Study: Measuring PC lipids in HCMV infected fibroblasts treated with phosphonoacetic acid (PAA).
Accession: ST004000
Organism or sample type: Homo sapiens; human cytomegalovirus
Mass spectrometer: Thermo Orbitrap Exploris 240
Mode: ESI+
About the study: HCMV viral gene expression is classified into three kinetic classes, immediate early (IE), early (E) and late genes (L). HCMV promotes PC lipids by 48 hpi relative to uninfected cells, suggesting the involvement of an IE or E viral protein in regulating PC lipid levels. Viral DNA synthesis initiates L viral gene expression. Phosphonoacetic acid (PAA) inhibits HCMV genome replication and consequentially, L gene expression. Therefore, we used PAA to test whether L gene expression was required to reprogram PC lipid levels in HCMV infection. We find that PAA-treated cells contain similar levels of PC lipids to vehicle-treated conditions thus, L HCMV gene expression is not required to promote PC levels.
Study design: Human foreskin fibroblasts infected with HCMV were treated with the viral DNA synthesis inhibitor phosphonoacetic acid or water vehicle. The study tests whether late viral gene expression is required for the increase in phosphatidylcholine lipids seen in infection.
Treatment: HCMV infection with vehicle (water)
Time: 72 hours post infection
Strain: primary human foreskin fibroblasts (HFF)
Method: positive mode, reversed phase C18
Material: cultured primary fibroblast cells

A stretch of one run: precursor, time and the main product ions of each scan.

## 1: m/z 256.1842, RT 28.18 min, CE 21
MAJOR, above 10% of base peak: 194.0092,256.1841 | MINOR, below 10%: 115.0131,125.9205,148.0434,195.0117,203.0850

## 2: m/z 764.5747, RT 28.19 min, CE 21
MAJOR, above 10% of base peak: 91.8497,99.6344,102.1278,113.7576,120.9933,202.6813,238.4739,462.0685

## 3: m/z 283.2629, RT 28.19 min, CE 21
MAJOR, above 10% of base peak: 51.9144,66.0496,68.0861,74.0499,210.9187,237.2164,283.2630

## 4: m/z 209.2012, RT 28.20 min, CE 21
MAJOR, above 10% of base peak: 209.2013 | MINOR, below 10%: 89.0653,101.9485,111.9907,149.0234,168.8104,173.0784,203.0859

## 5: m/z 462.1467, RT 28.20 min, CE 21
MAJOR, above 10% of base peak: 55.2146,55.4901,68.5084,69.9864,93.3222,102.2199,104.7030,458.1170

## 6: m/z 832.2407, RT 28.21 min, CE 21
MAJOR, above 10% of base peak: 281.0508,299.0618,355.0706,359.0288,429.0881,832.2410 | MINOR, below 10%: 119.9242,221.0846,239.0952,415.0374

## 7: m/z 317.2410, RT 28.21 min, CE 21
MAJOR, above 10% of base peak: 72.0636,82.0468,102.1278,140.0088,142.8873,192.0286,298.7124

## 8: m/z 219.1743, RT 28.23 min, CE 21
MAJOR, above 10% of base peak: 219.1743 | MINOR, below 10%: 70.9669

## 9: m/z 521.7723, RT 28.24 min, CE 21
MAJOR, above 10% of base peak: 63.0406,107.9784,108.1349,202.0898,330.8448,521.7731

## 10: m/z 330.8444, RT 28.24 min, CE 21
MAJOR, above 10% of base peak: 52.8933,55.0712,96.0912,153.9213,203.0856,210.1783,248.8943,254.0439,318.1776,330.8450

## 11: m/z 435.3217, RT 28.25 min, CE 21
MAJOR, above 10% of base peak: 198.8528,203.0850,377.0096,377.8072

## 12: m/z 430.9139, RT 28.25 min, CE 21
MAJOR, above 10% of base peak: 98.9842,158.9644,202.0778,208.9531

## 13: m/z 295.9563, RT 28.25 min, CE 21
MAJOR, above 10% of base peak: 72.9110,90.9767,125.1074,202.0780,207.1856,265.7913,295.9576 | MINOR, below 10%: 148.1536

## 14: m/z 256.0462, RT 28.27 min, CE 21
MAJOR, above 10% of base peak: 194.0093,202.0777,256.0459 | MINOR, below 10%: 61.0220,88.0757,113.0366,232.9627

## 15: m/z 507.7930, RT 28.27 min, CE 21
MAJOR, above 10% of base peak: 57.8117,66.4835,73.3683,80.7528,106.3638,152.5738,168.7169,202.0778,330.8444,507.7917

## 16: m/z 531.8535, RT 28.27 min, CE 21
MAJOR, above 10% of base peak: 125.9059,142.1286,165.8237,202.0775,203.0813

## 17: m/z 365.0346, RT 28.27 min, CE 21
MAJOR, above 10% of base peak: 202.0776,262.9287,290.9603,365.0343 | MINOR, below 10%: 86.0152,203.0838,274.7763,308.9710,339.2667

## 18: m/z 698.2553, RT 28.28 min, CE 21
MAJOR, above 10% of base peak: 137.1464,202.0777,221.0848,225.0436,239.0948,295.1035,299.0617,342.1437,369.1217,698.2539

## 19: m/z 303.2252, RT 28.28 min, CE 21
MAJOR, above 10% of base peak: 97.1010,102.1278,134.9624,202.0775

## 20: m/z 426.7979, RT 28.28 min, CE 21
MAJOR, above 10% of base peak: 86.9737,117.9858,133.9098,139.0355,202.0775

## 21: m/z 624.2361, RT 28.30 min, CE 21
MAJOR, above 10% of base peak: 85.0253,221.0848,225.0435,239.0942,281.0508,291.1234,350.7449,423.0100,594.1754,624.2350

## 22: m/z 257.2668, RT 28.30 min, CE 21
MAJOR, above 10% of base peak: 257.2669 | MINOR, below 10%: 65.9031,164.8448,195.0130

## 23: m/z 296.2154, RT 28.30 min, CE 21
MAJOR, above 10% of base peak: 90.9767,125.1074,202.0898,207.1858,296.2155 | MINOR, below 10%: 75.9362,130.0075,281.1609

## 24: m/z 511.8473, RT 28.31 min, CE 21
MAJOR, above 10% of base peak: 97.8750,130.0230,210.1193,318.2766

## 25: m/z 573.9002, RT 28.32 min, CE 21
MAJOR, above 10% of base peak: 61.0860,135.9008,179.8491,236.0044,277.7867

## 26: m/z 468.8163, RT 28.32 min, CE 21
MAJOR, above 10% of base peak: 129.9923,165.0649,203.0853,238.0058,318.7935,319.7950,408.7863,409.7895,427.7983,451.7905

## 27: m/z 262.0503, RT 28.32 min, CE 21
MAJOR, above 10% of base peak: 56.8864,60.3151,68.3920,68.9971,77.6289,93.6691,104.8638,174.5008,191.5549

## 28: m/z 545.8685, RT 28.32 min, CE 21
MAJOR, above 10% of base peak: 141.9270,160.1399,170.1869,412.5028

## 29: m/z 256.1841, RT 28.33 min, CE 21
MAJOR, above 10% of base peak: 194.0091,256.1841 | MINOR, below 10%: 55.9970,56.0812,64.9686,88.0758,128.1605,139.1469,167.8525,174.9667

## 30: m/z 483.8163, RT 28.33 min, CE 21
MAJOR, above 10% of base peak: 87.9780,136.0509,169.9273,223.1377,252.0962,318.0236,358.6753

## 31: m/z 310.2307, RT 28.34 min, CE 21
MAJOR, above 10% of base peak: 67.0544,113.8485,152.1599,203.0850,207.1856,310.2314

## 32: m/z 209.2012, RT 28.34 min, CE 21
MAJOR, above 10% of base peak: 209.2011 | MINOR, below 10%: 60.0485,71.0157,135.1168,149.0231,181.1506,198.8154

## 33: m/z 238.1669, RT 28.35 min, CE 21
MAJOR, above 10% of base peak: 131.0859,132.0889,238.1671 | MINOR, below 10%: 182.7865

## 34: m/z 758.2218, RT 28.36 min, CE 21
MAJOR, above 10% of base peak: 281.0514,299.0619,355.0697,359.0289,415.0366,429.0886,503.1085,758.2215 | MINOR, below 10%: 149.0446,221.0843

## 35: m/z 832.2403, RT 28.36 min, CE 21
MAJOR, above 10% of base peak: 221.0844,299.0622,355.0699,415.0359,832.2392 | MINOR, below 10%: 225.0427,281.0512,341.0193,359.0282,503.1116

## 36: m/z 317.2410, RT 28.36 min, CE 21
MAJOR, above 10% of base peak: 91.0518,102.1279,137.9862

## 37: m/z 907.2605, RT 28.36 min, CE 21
MAJOR, above 10% of base peak: 202.1662,203.0850,232.0048,355.0717,357.0686

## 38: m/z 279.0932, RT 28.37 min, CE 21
MAJOR, above 10% of base peak: 57.0700,149.0233,167.0339,279.0931 | MINOR, below 10%: 251.0703,273.7635

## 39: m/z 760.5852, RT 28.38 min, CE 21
MAJOR, above 10% of base peak: 149.0448,184.0734,281.0513,299.0623,301.0589,355.0703,417.0333,430.0903,431.0849,760.5856

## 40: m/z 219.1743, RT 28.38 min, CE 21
MAJOR, above 10% of base peak: 219.1742 | MINOR, below 10%: 59.0358,64.0756,129.8260,136.8982,140.0919

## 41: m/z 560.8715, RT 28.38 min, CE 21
MAJOR, above 10% of base peak: 99.4202,143.5965,161.3142,164.7000,234.0808,285.1893,309.4772,328.0135,329.5512

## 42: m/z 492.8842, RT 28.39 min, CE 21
MAJOR, above 10% of base peak: 102.1277,158.9642,203.0853 | MINOR, below 10%: 74.0796,94.9215,107.0255,224.8972,356.9100,459.8175,492.8823

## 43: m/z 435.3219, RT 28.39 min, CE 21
MAJOR, above 10% of base peak: 65.0635,196.1333,288.1520,426.2980

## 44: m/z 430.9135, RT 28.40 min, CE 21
MAJOR, above 10% of base peak: 83.0166,98.9841,158.9642,203.0854

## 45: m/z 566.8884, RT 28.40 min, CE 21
MAJOR, above 10% of base peak: 59.9790,102.9703,105.0279,337.3141,357.7015,376.2067,418.7103,558.3356

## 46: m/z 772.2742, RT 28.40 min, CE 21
MAJOR, above 10% of base peak: 133.1572,203.0850,239.0950,277.8777,499.4874,543.5182,772.2747

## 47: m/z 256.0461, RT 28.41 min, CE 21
MAJOR, above 10% of base peak: 194.0093,203.0854,256.0458 | MINOR, below 10%: 80.9106,85.9372,123.8543,182.8356,192.1900

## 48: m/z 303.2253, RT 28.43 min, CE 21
MAJOR, above 10% of base peak: 102.1277,155.8441,157.8028,190.1878,202.0896,223.9934

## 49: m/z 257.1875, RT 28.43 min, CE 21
MAJOR, above 10% of base peak: 65.8870,195.0125,203.0852,257.1880 | MINOR, below 10%: 54.0655,203.1954

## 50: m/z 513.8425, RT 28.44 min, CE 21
MAJOR, above 10% of base peak: 60.0272,63.0535,70.0583,111.9485,132.9691,192.1128,359.3684,377.8961,425.1766,480.7070

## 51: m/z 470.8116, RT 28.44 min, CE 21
MAJOR, above 10% of base peak: 98.0218,150.8902,187.9502,203.0856,275.7319,319.7963,352.1973

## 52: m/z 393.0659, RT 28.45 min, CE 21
MAJOR, above 10% of base peak: 71.0856,78.9576,149.0232,150.0268,219.0339,340.8727

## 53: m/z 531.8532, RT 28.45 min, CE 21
MAJOR, above 10% of base peak: 81.0714,99.0652,109.1382,127.0478,196.1667,262.8011

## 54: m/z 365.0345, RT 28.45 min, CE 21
MAJOR, above 10% of base peak: 55.4837,56.9630,58.5314,75.1844,133.1975,137.5708,146.4194,171.7682,192.0651,299.3098

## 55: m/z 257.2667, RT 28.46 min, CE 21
MAJOR, above 10% of base peak: 257.2667 | MINOR, below 10%: 53.9812,82.0428,96.9005,118.1421,153.1572,250.0906

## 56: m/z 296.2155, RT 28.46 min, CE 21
MAJOR, above 10% of base peak: 90.9767,125.1074,203.0853,207.1857,296.2155 | MINOR, below 10%: 57.9679,81.0890,94.9239,99.9851,236.9479

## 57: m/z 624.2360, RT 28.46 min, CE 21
MAJOR, above 10% of base peak: 101.1021,102.9399,202.0776,221.0846,244.0265,298.7464,495.0281,624.2346

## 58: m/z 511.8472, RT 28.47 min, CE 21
MAJOR, above 10% of base peak: 65.9142,202.0777,203.0849,290.2370

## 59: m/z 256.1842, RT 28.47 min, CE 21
MAJOR, above 10% of base peak: 194.0094,256.1840 | MINOR, below 10%: 54.9691,88.0141,102.0913,105.9406,128.0577,140.0833,169.8671,202.0775

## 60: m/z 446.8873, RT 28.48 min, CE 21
MAJOR, above 10% of base peak: 149.0232,186.9831,202.0771,289.9698,360.0316,424.1390

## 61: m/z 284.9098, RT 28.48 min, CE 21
MAJOR, above 10% of base peak: 80.9478,100.0246,133.1122,154.1958,202.0775

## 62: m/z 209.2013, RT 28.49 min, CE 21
MAJOR, above 10% of base peak: 202.0779,209.2011 | MINOR, below 10%: 68.0505,69.0067,149.0230

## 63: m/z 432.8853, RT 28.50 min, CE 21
MAJOR, above 10% of base peak: 82.1055,98.9842,151.1055,202.0773,203.0852,432.8859

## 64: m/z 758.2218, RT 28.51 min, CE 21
MAJOR, above 10% of base peak: 299.0617,355.0711,359.0286,415.0354,429.0880,758.2208 | MINOR, below 10%: 239.0942,281.0513,341.0157,503.1068

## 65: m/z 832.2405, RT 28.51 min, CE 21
MAJOR, above 10% of base peak: 221.0847,299.0620,355.0701,415.0362,832.2390 | MINOR, below 10%: 99.9359,149.0452,225.0432,239.0947,281.0516

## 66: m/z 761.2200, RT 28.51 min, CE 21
MAJOR, above 10% of base peak: 184.0739,761.2206 | MINOR, below 10%: 123.9725,176.1932,281.0522,361.0263,444.2245,525.1660,721.8029

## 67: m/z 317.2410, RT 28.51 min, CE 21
MAJOR, above 10% of base peak: 77.0068,102.1277,105.9662,127.8717,225.8702,262.7341

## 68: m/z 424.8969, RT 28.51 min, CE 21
MAJOR, above 10% of base peak: 140.0598,158.9641,203.0853,229.1420,256.8619,276.9304,288.9223,424.8976

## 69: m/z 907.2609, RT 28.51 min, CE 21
MAJOR, above 10% of base peak: 110.6871,247.3622,274.5777,313.4178

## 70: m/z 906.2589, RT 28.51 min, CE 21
MAJOR, above 10% of base peak: 96.9230,153.8902,281.0511,314.0269,355.0709,359.0278,429.0893,473.4010,696.2497,906.2620

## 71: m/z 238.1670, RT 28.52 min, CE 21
MAJOR, above 10% of base peak: 131.0854,132.0889,238.1672 | MINOR, below 10%: 73.0165,75.9007,89.1132,100.8969

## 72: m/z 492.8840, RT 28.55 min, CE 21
MAJOR, above 10% of base peak: 102.1277,158.9643 | MINOR, below 10%: 75.9050,211.0329,220.9355,379.4529,440.2213,471.6927,492.8843

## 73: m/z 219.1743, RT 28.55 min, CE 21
MAJOR, above 10% of base peak: 219.1744 | MINOR, below 10%: 96.0855,99.0020,139.8560,158.8605

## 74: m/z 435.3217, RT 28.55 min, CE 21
MAJOR, above 10% of base peak: 77.0364,98.9840,124.0762,189.0078,192.1088,272.0708,378.2136

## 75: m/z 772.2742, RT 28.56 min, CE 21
MAJOR, above 10% of base peak: 157.8948,176.0745,238.0597,241.0634,314.0308,315.2324,411.2085,471.1660,598.5579,772.2739

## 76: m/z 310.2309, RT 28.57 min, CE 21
MAJOR, above 10% of base peak: 169.2168,203.0856,207.1857,267.9420,310.2307

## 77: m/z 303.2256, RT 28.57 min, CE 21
MAJOR, above 10% of base peak: 62.0646,65.9006,65.9906,102.1277,185.0066,203.0851,209.1400

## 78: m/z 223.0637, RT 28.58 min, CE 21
MAJOR, above 10% of base peak: 62.0864,149.0233,223.0639

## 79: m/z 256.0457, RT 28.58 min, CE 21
MAJOR, above 10% of base peak: 194.0092,203.0855,256.0460 | MINOR, below 10%: 72.0599,73.0233,200.7692,248.9575,250.0242

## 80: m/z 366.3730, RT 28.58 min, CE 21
MAJOR, above 10% of base peak: 90.9878,146.1444,203.0854,301.1734,331.2234,366.3720

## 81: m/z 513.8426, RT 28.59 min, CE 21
MAJOR, above 10% of base peak: 56.9059,65.0980,168.1057,218.7844,410.3864,483.4948

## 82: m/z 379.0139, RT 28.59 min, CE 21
MAJOR, above 10% of base peak: 51.9869,52.5518,54.5331,60.8964,61.2014,117.2584,123.7409,212.4983,215.6011,279.5342

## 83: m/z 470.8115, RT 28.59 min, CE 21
MAJOR, above 10% of base peak: 56.3208,65.3567,67.0334,68.8135,121.2238,146.4933,147.2343,201.3157,211.9679,329.5221

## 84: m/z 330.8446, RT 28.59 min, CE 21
MAJOR, above 10% of base peak: 95.9675,124.0669,225.0015,237.8145,265.0612,269.1966

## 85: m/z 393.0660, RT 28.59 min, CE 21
MAJOR, above 10% of base peak: 71.0856,87.0526,99.0274,149.0235,150.0268,167.0338,308.9713,328.8878,351.0216,393.0662

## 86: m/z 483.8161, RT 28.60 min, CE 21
MAJOR, above 10% of base peak: 85.0414,115.0302,188.1395,262.8473,344.2981,388.9319

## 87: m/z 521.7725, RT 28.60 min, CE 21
MAJOR, above 10% of base peak: 168.8552,203.0856,342.1673,359.1226,414.7090

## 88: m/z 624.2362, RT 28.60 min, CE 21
MAJOR, above 10% of base peak: 93.9626,163.1104,201.8632,221.0848,239.0949,295.1028,302.9127,315.8662,483.0374,624.2351

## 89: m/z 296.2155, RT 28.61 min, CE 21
MAJOR, above 10% of base peak: 90.9766,125.1074,203.0857,207.1855,296.2154 | MINOR, below 10%: 61.9307,71.0308,78.0878,119.1519,123.1062

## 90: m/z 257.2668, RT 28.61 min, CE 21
MAJOR, above 10% of base peak: 257.2668 | MINOR, below 10%: 77.0629,90.0020,188.0447,193.9993,230.8095

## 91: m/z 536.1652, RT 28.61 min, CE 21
MAJOR, above 10% of base peak: 61.0120,91.8637,136.9185,149.0453,203.0852,234.2404,281.0525,299.0614,536.1660

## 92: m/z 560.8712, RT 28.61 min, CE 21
MAJOR, above 10% of base peak: 69.9048,158.9640,433.3715,541.0891

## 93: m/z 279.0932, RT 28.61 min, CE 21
MAJOR, above 10% of base peak: 57.0699,149.0233,167.0336,279.0924 | MINOR, below 10%: 72.9040,165.1563,194.8915,218.7505,251.0702,254.9653

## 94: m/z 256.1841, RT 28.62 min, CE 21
MAJOR, above 10% of base peak: 194.0094,256.1841 | MINOR, below 10%: 54.0672,88.0756,99.0160

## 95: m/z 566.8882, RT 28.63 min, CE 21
MAJOR, above 10% of base peak: 133.0731,141.1135,203.0855,368.1086

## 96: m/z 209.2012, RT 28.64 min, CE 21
MAJOR, above 10% of base peak: 209.2011 | MINOR, below 10%: 61.9257,61.9737,149.0231,183.0310

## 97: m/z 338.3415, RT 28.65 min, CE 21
MAJOR, above 10% of base peak: 338.3418 | MINOR, below 10%: 63.1996,71.8336,73.3205,74.4242,95.2898,98.4952,113.6896,176.5419,256.2625

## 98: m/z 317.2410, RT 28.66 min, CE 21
MAJOR, above 10% of base peak: 102.1278,119.0024,140.9034,148.8739,203.0849

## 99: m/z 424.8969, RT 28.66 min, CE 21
MAJOR, above 10% of base peak: 158.9640,203.0858,288.9207,310.7488,424.8963

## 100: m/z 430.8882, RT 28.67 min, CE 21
MAJOR, above 10% of base peak: 64.9774,70.0940,98.9843,158.9638,202.0773,208.9531,360.0279
